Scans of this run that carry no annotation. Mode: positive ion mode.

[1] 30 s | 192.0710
strong (>30%): 131.074 174.092 146.097
medium (5-30%): 122.097 121.090 131.082 130.064 132.078 148.112 120.078 106.065 77.045 105.070 145.096 132.087 118.049 106.076 132.066 144.079 147.099 79.062
weak (<5%): 146.108

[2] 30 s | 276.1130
strong (>30%): 230.140 212.129 112.040
medium (5-30%): 86.098 98.097 97.031 164.109 128.108 258.136 87.032 116.108 143.058 161.066 231.148 161.075 127.037 210.115
weak (<5%): 88.039 96.044 85.027 213.135 99.046

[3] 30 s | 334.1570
strong (>30%): 70.066 130.086
medium (5-30%): 127.042 109.029 85.032 130.097 128.074 112.074 110.062 256.125 274.131 232.122 274.119
weak (<5%): 71.070 97.030 110.069 112.080 85.026 85.038 97.036 187.128 187.062

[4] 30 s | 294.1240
strong (>30%): 230.139
medium (5-30%): 212.129 258.134 86.098 98.099 210.115 128.109 161.069 143.058 164.108 231.141 144.103 97.029 112.039 127.040 186.056
weak (<5%): 132.102 120.081 276.148 116.106 87.032 213.131

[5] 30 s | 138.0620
strong (>30%): 94.066 95.072
medium (5-30%): 108.082 110.099 77.042 96.081 108.076 91.053 93.070 93.057 80.053 77.037 123.066 122.061
weak (<5%): 136.083 82.066 120.081 109.088 93.077 68.048 80.047 81.055

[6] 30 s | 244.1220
strong (>30%): 97.028 144.066 115.040 109.075
medium (5-30%): 127.039 226.143 144.073 100.114 83.091 69.034 83.067 125.067 162.079 153.071 84.049 96.042 96.047 55.052 135.052 70.064 126.057 168.109

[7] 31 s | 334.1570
strong (>30%): 130.088 70.066
medium (5-30%): 109.025 127.044 127.036 274.132 173.130 214.115 232.114 145.051 187.060 238.107
weak (<5%): 81.036 227.100 232.128 172.099 143.092 85.030 110.059 127.074 103.037 112.076

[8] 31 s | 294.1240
strong (>30%): 230.139
medium (5-30%): 212.129 258.135 86.097 186.056 164.107 161.070 98.096 143.058 231.144 210.111 120.081 144.104 112.039 97.028 116.109
weak (<5%): 128.107 132.101 127.039 168.102 174.055 87.032

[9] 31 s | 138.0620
strong (>30%): 94.065 95.072
medium (5-30%): 108.080 93.072 91.055 95.083 81.058 78.037 77.037 136.082 79.063 68.023 96.087 67.055 122.057 96.072 104.046 96.082 93.054 80.047
weak (<5%): 80.053 78.044

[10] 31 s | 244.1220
strong (>30%): 97.029 144.067
medium (5-30%): 109.079 96.044 115.040 162.077 98.030 83.088 127.034 69.036 84.085 114.090 126.057 112.110 96.051 198.058 127.046 98.105 85.029 55.056 99.053 135.059

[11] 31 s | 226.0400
strong (>30%): 162.055 149.025
medium (5-30%): 144.045 106.067 134.064 134.056 191.036 116.047 121.030 180.067 163.057 116.056 106.062 145.033
weak (<5%): 150.023 147.048 145.025 79.055 91.056 163.038 135.048 117.059

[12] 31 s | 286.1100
strong (>30%): 112.076 70.065
medium (5-30%): 140.076 140.068 130.052 240.078
weak (<5%): 113.077 113.056 117.107 213.067 124.039 222.061 110.070 128.075 242.143 184.070 99.058 130.059 222.075 175.137 147.078 182.104

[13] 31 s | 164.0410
strong (>30%): 117.058 91.055 118.066 103.061 117.065
medium (5-30%): 146.058 119.072 77.041 91.062 130.075 92.061 103.051 148.076 128.051 120.081 103.066 116.052 104.051 102.048 102.044
weak (<5%): 95.050 123.092

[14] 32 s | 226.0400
strong (>30%): 162.056 149.023
medium (5-30%): 134.061 144.044 145.027 180.064 163.058 106.069 116.052 191.042 107.049 150.030 135.043
weak (<5%): 121.029 117.030 163.042 146.035 191.034 152.112 91.060 181.068 106.063

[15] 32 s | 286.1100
strong (>30%): 112.077 70.065
medium (5-30%): 240.077 140.070 70.070 124.045 147.076 130.050 113.080
weak (<5%): 124.036 222.060 169.115 222.072 186.074 139.089 113.090 130.057 255.084 129.065 213.060 116.078 130.065

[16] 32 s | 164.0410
strong (>30%): 117.057 91.057 118.066 103.054 91.051
medium (5-30%): 77.040 146.060 116.051 128.048 119.071 92.059 119.077 89.043 78.037
weak (<5%): 121.084 119.052 93.060 121.075 90.049 102.037 74.025 129.033

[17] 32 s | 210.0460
strong (>30%): 146.060
medium (5-30%): 118.066 91.056 117.056 119.075
weak (<5%): 117.064 147.063 164.077 103.052 147.070 147.047 103.059 116.050 147.040

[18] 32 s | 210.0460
strong (>30%): 146.061
medium (5-30%): 118.065 117.059 103.054 147.069 119.074
weak (<5%): 91.053 128.050 91.060 164.071 120.079 116.049 147.058 128.057 120.089

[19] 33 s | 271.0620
strong (>30%): 130.053 114.054 84.046 130.047 114.061 142.057
medium (5-30%): 68.052 127.097 142.048 92.049 127.085 122.026 84.085 189.103 161.969 254.105 71.087 132.078 128.071 171.022 208.074 110.066

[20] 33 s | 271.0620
strong (>30%): 114.053 130.051 84.043 84.050
medium (5-30%): 142.046 92.049 179.128 70.065 134.103 88.042 138.030 110.065 124.047 68.050 110.059 93.062 104.109 168.057 94.060 166.093 96.050 131.052

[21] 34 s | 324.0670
strong (>30%): 86.096 132.104
medium (5-30%): 113.039 235.013 160.101 69.069 114.057 97.021 209.105 155.046 206.087 235.151 87.061 120.086 133.037 206.105 131.108 148.057 128.005 176.113 126.057 129.072

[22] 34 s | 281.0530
strong (>30%): 130.050 120.083 154.050 84.044
medium (5-30%): 207.085 202.053 203.054 99.050 150.086 132.068 136.070 208.095 154.074 263.139 84.050 201.042 265.114 106.030 190.092 204.059 209.044 217.125

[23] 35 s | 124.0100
strong (>30%): 80.049 78.033 80.055 78.038
medium (5-30%): 78.044 53.042 77.044 78.026 50.019 74.012 79.034 109.055 122.019 81.048 122.031
weak (<5%): 81.042 106.032 79.047 51.019

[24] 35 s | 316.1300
strong (>30%): 175.115 70.064 84.080 175.126 116.069 130.101
medium (5-30%): 122.003 143.128 112.088 158.089 158.097 157.107 71.067 126.101 143.042 144.135 170.050 152.052 212.107 143.035 271.165 130.091

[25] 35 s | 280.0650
strong (>30%): 202.048 206.086 201.047 130.049 202.057 84.042 84.047 206.075
medium (5-30%): 154.050 120.081 162.098 134.105 198.112 84.079 120.089 173.052 84.086 216.129 200.054 190.100 216.113 188.113

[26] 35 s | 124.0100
strong (>30%): 78.034 80.050
medium (5-30%): 78.042 106.031 81.052 79.044 77.042
weak (<5%): 79.036 97.079 94.030 96.056 79.054 81.048 65.039 80.972 77.034 78.963 97.045 109.043 94.035

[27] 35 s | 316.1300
strong (>30%): 175.118 70.066 84.082 112.085
medium (5-30%): 116.071 143.132 116.064 70.072 60.061 114.107 158.094 202.078 60.056 112.094 70.059 85.083 273.082 141.972 130.105 210.142 192.059 56.051

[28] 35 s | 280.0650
strong (>30%): 202.051 84.045 201.049 130.051 206.083
medium (5-30%): 154.051 206.075 120.079 190.086 203.061 206.092 154.092 88.039 120.052 200.056 175.917 203.050 150.092 217.022 152.019 94.049 154.083

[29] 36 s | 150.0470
strong (>30%): 133.051 119.035 109.050
medium (5-30%): 109.058 134.047 61.011 106.038 108.040 123.063 123.074 135.056 94.034 96.062 92.045 97.061 81.046 82.038 105.062 148.057 88.026 77.035 79.025

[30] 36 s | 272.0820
strong (>30%): 110.061 92.051
medium (5-30%): 94.067 93.061 152.076 110.069 114.059 114.051 85.034 140.077 84.042 97.030 146.120 163.050 136.037 245.169 134.097 213.124 109.044 141.043 72.082
weak (<5%): 109.035

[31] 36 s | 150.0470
strong (>30%): 133.052 109.051 108.045 119.039 94.046 106.039 135.053 135.059
medium (5-30%): 96.053 121.060 82.040 94.040 92.025 123.063 119.029 148.075 66.022 104.053 108.056 120.044 121.052 85.013

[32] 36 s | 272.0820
strong (>30%): 110.061 92.049 71.052
medium (5-30%): 114.062 227.106 122.027 109.052 163.052 104.112 254.098 93.058 94.031 170.031 199.075 109.036 65.040 84.044 124.051 142.077 152.025 218.078 70.069

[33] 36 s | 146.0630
strong (>30%): 86.064 86.057
medium (5-30%): 69.033 111.060 87.043 128.047 128.090 87.064 88.047 70.037 69.028 56.054 60.055
weak (<5%): 92.050 87.052 84.042 105.046 66.032 53.035 91.059 91.052 101.037

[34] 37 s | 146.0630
strong (>30%): 86.061
medium (5-30%): 87.044 69.032 87.055 69.038 69.041
weak (<5%): 91.057 128.059 111.049 111.061 87.068 68.054 101.040 69.007 117.057 146.065

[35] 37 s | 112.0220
strong (>30%): 95.024
medium (5-30%): 95.030 94.043 96.027 68.013 78.031 71.991 52.019
weak (<5%): 95.058 67.028

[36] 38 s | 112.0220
strong (>30%): 95.025
medium (5-30%): 94.028 67.028 67.058 68.017 66.041 76.023 68.013 84.057 76.017 94.040 95.045

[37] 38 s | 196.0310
strong (>30%): 79.057 133.029
medium (5-30%): 107.053 59.050 77.038 150.058 95.052 150.068 105.035 161.061 123.047 133.084 177.067 68.983 136.103 139.074 112.005 122.084 61.011 111.061 133.020 136.935

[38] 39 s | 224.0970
strong (>30%): 93.071 91.053 79.056
medium (5-30%): 165.058 94.075 121.064 91.060 77.039 118.929 77.046 164.102 102.052 140.051 96.052 146.070 152.060 80.016 125.022 137.967 151.083 117.057 109.067

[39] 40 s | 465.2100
strong (>30%): 226.085 420.213 170.091 182.061 320.127 207.068 275.107
medium (5-30%): 251.089 110.081 296.153 182.053 170.101 156.080 406.165 124.093 110.073 275.096 208.067 171.099 122.078 276.128 156.073

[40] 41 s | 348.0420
strong (>30%): 136.063 136.056
medium (5-30%): 136.071 137.065 151.053 191.050 97.032 187.008 191.952 149.114 150.090 283.088 216.100 170.082
weak (<5%): 70.066 165.824 129.974 187.065 186.110 216.090 189.961 127.078

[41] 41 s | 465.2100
strong (>30%): 226.082 420.215 170.093 182.061 207.067 320.127 251.091
medium (5-30%): 275.112 421.220 182.052 259.110 227.085 406.159 122.071 110.074 247.104 295.210 156.082 124.083 404.232 296.154 275.100

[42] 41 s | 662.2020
strong (>30%): 305.088 171.066 259.086 287.078
medium (5-30%): 269.067 241.069 85.028 157.048 117.022 251.054 172.072 141.018 111.042 259.099 288.091 129.052 315.718 127.036 209.045 223.051 205.054 156.042

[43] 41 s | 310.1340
strong (>30%): 251.092 179.068 223.099 179.078
medium (5-30%): 103.037 207.069 158.049 180.076 119.049 229.972 122.066 252.113 112.052 219.075 160.015 176.042 136.075 256.123 136.084 151.055 187.970 136.090

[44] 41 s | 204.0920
strong (>30%): 99.043 145.051 101.025
medium (5-30%): 73.032 67.043 84.963 158.077 84.085 84.044 174.077 70.065 102.024 129.020 97.053 69.033 86.993 138.048 150.059 123.018 127.026 141.035 73.027

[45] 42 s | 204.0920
strong (>30%): 99.045 145.052
medium (5-30%): 101.023 101.030 101.082 101.017 121.058 84.047 100.047 133.046 72.083 84.042 73.034 101.045 70.029 109.027 115.098 128.044 159.096
weak (<5%): 127.042 131.058 143.055

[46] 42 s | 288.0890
strong (>30%): 130.050 84.045
medium (5-30%): 114.056 175.119 142.049 158.094 116.072
weak (<5%): 70.065 86.097 130.100 68.051 108.045 156.116

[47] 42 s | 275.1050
strong (>30%): 70.066 112.089 116.071 158.095 95.061 100.038
medium (5-30%): 175.125 130.104 152.067 230.138 152.076 216.085 101.024 175.115 170.083 115.085 72.083 198.082 140.085 84.050 97.078 125.056

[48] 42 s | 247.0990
strong (>30%): 72.082 130.048
medium (5-30%): 84.044 84.082 101.020 130.095 109.997 148.059 116.071 85.032 85.086 102.054
weak (<5%): 73.086 149.072 100.078 218.135 69.052 115.062 122.077 212.148 98.097 100.042

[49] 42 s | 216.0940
strong (>30%): 170.137 84.046
medium (5-30%): 170.146 122.099 84.080 122.092 95.063 158.085 108.083 169.136 70.068 124.079 113.023 86.093 154.100 171.141 84.054 152.072 182.088 169.127 77.039
weak (<5%): 95.071

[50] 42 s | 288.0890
strong (>30%): 130.050 84.045 114.056
medium (5-30%): 175.121 142.050 108.045 116.070 70.066 86.097
weak (<5%): 130.095 158.090 158.097 115.088 116.077 131.054 156.113 112.089 70.062

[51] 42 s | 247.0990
strong (>30%): 72.082 84.045
medium (5-30%): 130.051 102.055 84.083 148.063 84.079 138.056 55.056 71.050 102.061
weak (<5%): 157.106 130.110 115.091 156.106 113.996 184.097 85.083 136.035 85.047 101.025 143.046

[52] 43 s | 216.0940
strong (>30%): 170.138
medium (5-30%): 84.047 169.135 70.067 84.085 95.062 84.041 96.086
weak (<5%): 98.102 156.105 122.093 127.094 84.078 124.041 157.048 72.082 154.093 114.090 99.045 87.048 127.101 91.057

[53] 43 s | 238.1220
strong (>30%): 70.065
medium (5-30%): 127.073 112.088 179.111 179.101 120.057
weak (<5%): 164.072 180.110 85.052 127.083 110.061 71.069 116.078

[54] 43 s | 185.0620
strong (>30%): 123.055 95.062 141.068
medium (5-30%): 124.058 84.085 93.045 96.062 96.070
weak (<5%): 122.061 112.078 68.048 84.046 129.051 158.060 56.967 159.045 84.079 96.116 138.049 59.072 113.030 97.070

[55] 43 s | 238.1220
strong (>30%): 70.065
medium (5-30%): 179.105 127.073 127.081
weak (<5%): 112.087 162.081 120.055 112.082 71.067

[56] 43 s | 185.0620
strong (>30%): 123.056 95.061 141.068
medium (5-30%): 141.062 96.067 123.099
weak (<5%): 124.068 112.072 55.059 68.051 124.061

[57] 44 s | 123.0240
strong (>30%): 80.050 78.034
medium (5-30%): 77.039 81.057 79.044
weak (<5%): 96.046 53.038 79.060

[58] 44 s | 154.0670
strong (>30%): 70.064 70.069 67.056 95.057 95.065
medium (5-30%): 94.065 91.062 77.041 112.090 112.081 136.012 98.062 119.061 95.044 65.044 109.044 109.084 109.095
weak (<5%): 65.038 79.059 111.088 83.013

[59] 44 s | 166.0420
strong (>30%): 149.046 124.051
medium (5-30%): 107.026 120.085 79.028 136.036 150.043 69.047 84.959 135.033 148.060 94.042
weak (<5%): 121.087 121.050 134.048 151.047 96.063 84.052 110.037 135.024 81.045 121.079

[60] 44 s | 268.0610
strong (>30%): 110.072 136.073 110.078
medium (5-30%): 136.063 93.046 110.086 91.051 83.059 137.078 178.130 119.047 222.082 72.087 153.986 137.071 207.084 141.099 221.131 160.049 172.105 225.094 241.071

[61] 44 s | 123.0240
strong (>30%): 80.050 78.033
medium (5-30%): 77.039 78.042 106.066 96.045
weak (<5%): 106.030 81.061

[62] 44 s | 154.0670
strong (>30%): 70.065 94.069 67.054
medium (5-30%): 112.079 70.071 95.060 112.093 68.049 71.069 136.013 65.037 112.071 95.049
weak (<5%): 95.070 108.070 108.063 108.079 80.055 68.055 154.065 138.065 93.044

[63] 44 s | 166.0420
strong (>30%): 149.053 149.044 124.052
medium (5-30%): 135.031 96.057 150.047 125.065 107.021 121.093 107.032 110.029 148.075
weak (<5%): 91.056 94.045 136.034 110.036 95.049 106.070 135.043 109.054 120.079 82.065

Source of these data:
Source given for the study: cover crops
Preparation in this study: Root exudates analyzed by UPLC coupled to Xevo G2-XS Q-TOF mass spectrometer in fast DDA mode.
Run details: material: root exudate
Title: CoverCrop RootExudates LCMS/MS DDA
MassIVE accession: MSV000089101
